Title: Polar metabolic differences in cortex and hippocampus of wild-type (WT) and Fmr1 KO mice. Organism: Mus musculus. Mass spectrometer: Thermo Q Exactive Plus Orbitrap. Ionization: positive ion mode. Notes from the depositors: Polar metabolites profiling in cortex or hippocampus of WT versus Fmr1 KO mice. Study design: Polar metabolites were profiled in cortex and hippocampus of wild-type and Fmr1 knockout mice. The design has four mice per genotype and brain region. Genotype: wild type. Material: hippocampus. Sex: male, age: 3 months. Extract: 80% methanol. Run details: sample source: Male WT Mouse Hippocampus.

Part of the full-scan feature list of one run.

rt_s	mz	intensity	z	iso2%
623	195.076	2.3e5	-	-
623	145.097	2.1e5	-	-
623	128.071	2.0e5	-	-
623	484.276	1.8e5	-	-
623	746.385	1.7e5	-	-
623	185.056	1.6e5	-	-
623	130.086	1.6e5	-	-
623	320.109	1.4e5	-	-
623	129.055	1.1e5	-	-
624	187.000	1.1e6	-	-
624	263.087	9.1e5	-	-
624	241.082	7.2e5	-	-
624	378.186	3.6e5	-	-
624	537.099	3.4e5	2	-
624	708.800	1.8e5	-	-
624	176.961	1.8e5	-	-
624	404.025	1.7e5	-	-
624	127.039	1.7e5	-	-
624	278.063	1.3e5	-	-
626	140.995	6.3e5	-	-
626	736.039	3.8e5	-	-
626	702.492	3.2e5	-	-
626	195.123	2.1e5	-	-
626	100.076	9.3e4	-	-
629	735.753	2.7e5	-	-
629	208.982	1.5e5	-	-
630	243.026	3.9e5	-	-
630	734.570	1.5e5	-	-
630	706.371	9.8e4	-	-
631	746.098	2.5e5	-	-
633	291.082	3.6e5	-	-
633	262.139	2.6e5	-	-
633	352.135	2.4e5	-	-
633	290.146	2.3e5	-	-
633	283.019	2.1e5	-	-
633	617.823	1.2e5	-	-
633	673.032	9.7e4	-	-
633	313.064	9.6e4	-	-
634	336.140	2.2e5	-	-
634	667.082	2.0e5	-	-
634	306.094	1.9e5	-	-
634	194.085	1.6e5	-	-
634	190.107	1.4e5	-	-
634	790.344	1.1e5	-	-
636	212.091	1.2e5	-	-
637	274.092	1.0e5	-	-
637	150.027	7.5e4	-	-
639	301.152	3.2e5	-	-
639	134.118	1.4e5	-	-
640	111.092	6.0e5	-	-
640	736.135	1.5e5	-	-
640	109.029	1.1e5	-	-
642	155.154	8.6e5	-	-
642	86.097	7.4e5	-	-
642	215.154	5.3e5	-	-
642	102.092	2.3e5	-	-
642	129.066	1.6e5	-	-
642	97.076	1.4e5	-	-
642	103.956	1.3e5	-	-
642	120.102	1.1e5	-	-
642	340.081	1.1e5	-	-
642	200.184	1.0e5	-	-
642	290.098	7.5e4	-	-
643	657.149	1.8e5	-	-
643	569.081	1.7e5	-	-
643	882.090	1.4e5	-	-
643	171.138	9.7e4	-	-
644	310.096	1.5e5	-	-
644	225.131	1.5e5	-	-
644	735.753	1.3e5	-	-
644	651.114	1.2e5	-	-
644	107.049	1.1e5	-	-
646	275.567	1.0e5	-	-
646	101.060	8.1e4	-	-
647	308.082	8.3e5	2	-
647	484.116	4.7e5	1	-
647	635.141	4.7e5	1	-
647	669.078	3.3e5	1	46
647	790.345	2.1e5	-	-
647	162.112	1.8e5	-	-
647	355.074	1.5e5	-	-
647	740.949	1.0e5	-	-
647	309.165	7.3e4	-	-
647	116.107	7.2e4	-	-
649	689.123	2.6e5	-	-
649	672.832	1.7e5	-	-
649	171.185	1.1e5	-	-
649	153.288	6.9e4	-	-
650	238.038	6.2e5	-	-
650	124.059	2.0e5	-	-
650	259.092	1.8e5	-	-
650	114.111	1.4e5	-	-
650	689.048	1.3e5	-	-
650	688.894	1.2e5	-	-
650	331.113	1.1e5	-	-
652	130.159	5.7e5	-	-
652	168.990	2.8e5	-	-
652	150.979	2.1e5	-	-
652	202.180	1.9e5	-	-
652	76.076	1.5e5	-	-
652	102.128	1.3e5	-	-
652	233.059	1.0e5	-	-
652	417.377	8.7e4	-	-
653	375.223	6.4e5	1	-
653	672.733	1.2e5	-	-
653	248.076	1.1e5	-	-
655	188.115	9.9e5	2	-
655	298.187	5.8e5	-	-
655	96.081	2.1e5	-	-
655	129.102	1.0e5	-	-
655	304.079	8.4e4	-	-
656	659.825	1.6e5	-	-
656	714.726	1.4e5	-	-
656	96.045	8.3e4	-	-
658	245.077	9.2e5	1	-
658	266.966	3.5e5	-	-
658	259.021	2.3e5	-	-
658	790.545	1.8e5	-	-
658	590.089	1.4e5	-	-
658	237.164	1.2e5	-	-
658	150.027	9.5e4	-	-
659	263.087	9.7e5	1	-
659	249.072	6.8e5	-	-
659	103.087	3.5e5	-	-
659	243.026	1.2e5	-	-
659	741.136	1.0e5	-	-
659	299.191	9.5e4	-	-
659	214.099	8.1e4	-	-
660	416.373	2.9e5	-	-
660	276.196	2.3e5	-	-
660	284.197	1.3e5	-	-
660	131.118	8.6e4	-	-
660	89.060	7.4e4	-	-
662	466.014	2.8e5	-	-
662	846.654	1.5e5	-	-
662	127.039	1.3e5	-	-
663	152.057	8.3e5	-	-
663	185.111	3.7e5	-	-
663	215.154	3.7e5	-	-
663	164.128	3.4e5	-	-
663	151.096	1.5e5	-	-
663	95.061	1.3e5	-	-
663	702.493	1.0e5	-	-
665	322.992	6.7e5	-	-
665	887.054	2.5e5	-	-
665	338.030	2.1e5	-	-
665	225.016	1.0e5	-	-
666	123.041	3.0e5	-	-
666	985.819	1.8e5	-	-
666	931.218	1.6e5	-	-
666	362.985	1.1e5	-	-
668	987.583	4.8e5	-	-
668	987.761	4.3e5	-	-
668	991.297	2.7e5	-	-
668	931.275	2.5e5	-	-
668	933.219	2.2e5	-	-
668	990.639	1.7e5	-	-
668	989.348	1.6e5	-	-
668	994.583	9.4e4	-	-
669	884.577	1.1e6	-	-
669	989.173	2.9e5	1	-
669	989.585	2.5e5	-	-
669	989.819	2.2e5	-	-
669	991.412	1.8e5	-	-
669	210.061	1.3e5	-	-
669	991.468	1.3e5	-	-
669	931.941	9.4e4	-	-
669	189.168	7.5e4	-	-
671	987.466	5.1e5	-	-
671	840.750	3.1e5	-	-
671	934.775	2.9e5	-	-
671	930.386	2.7e5	-	-
671	839.500	1.8e5	-	-
671	839.548	1.7e5	-	-
671	886.947	1.1e5	-	-
671	986.642	9.3e4	-	-
672	884.630	9.9e5	-	-
672	884.788	9.5e5	-	-
672	987.526	4.8e5	-	-
672	987.407	4.4e5	-	-
672	932.887	4.2e5	-	-
672	840.649	4.1e5	-	-
672	990.054	2.9e5	1	-
672	985.938	2.9e5	-	-
672	994.465	2.4e5	-	-
672	840.299	2.3e5	-	-
672	256.030	2.3e5	-	-
672	985.878	2.2e5	-	-
672	930.497	2.0e5	1	101
672	986.171	1.7e5	-	-
672	930.443	1.6e5	2	-
672	931.054	1.5e5	-	-
672	109.856	1.4e5	-	-
673	933.498	1.1e6	3	-
673	215.016	1.0e6	1	-
673	934.109	7.6e5	-	-
673	988.291	6.8e5	1	24
673	932.664	5.2e5	3	-
673	840.550	4.4e5	-	-
673	840.349	4.1e5	-	-
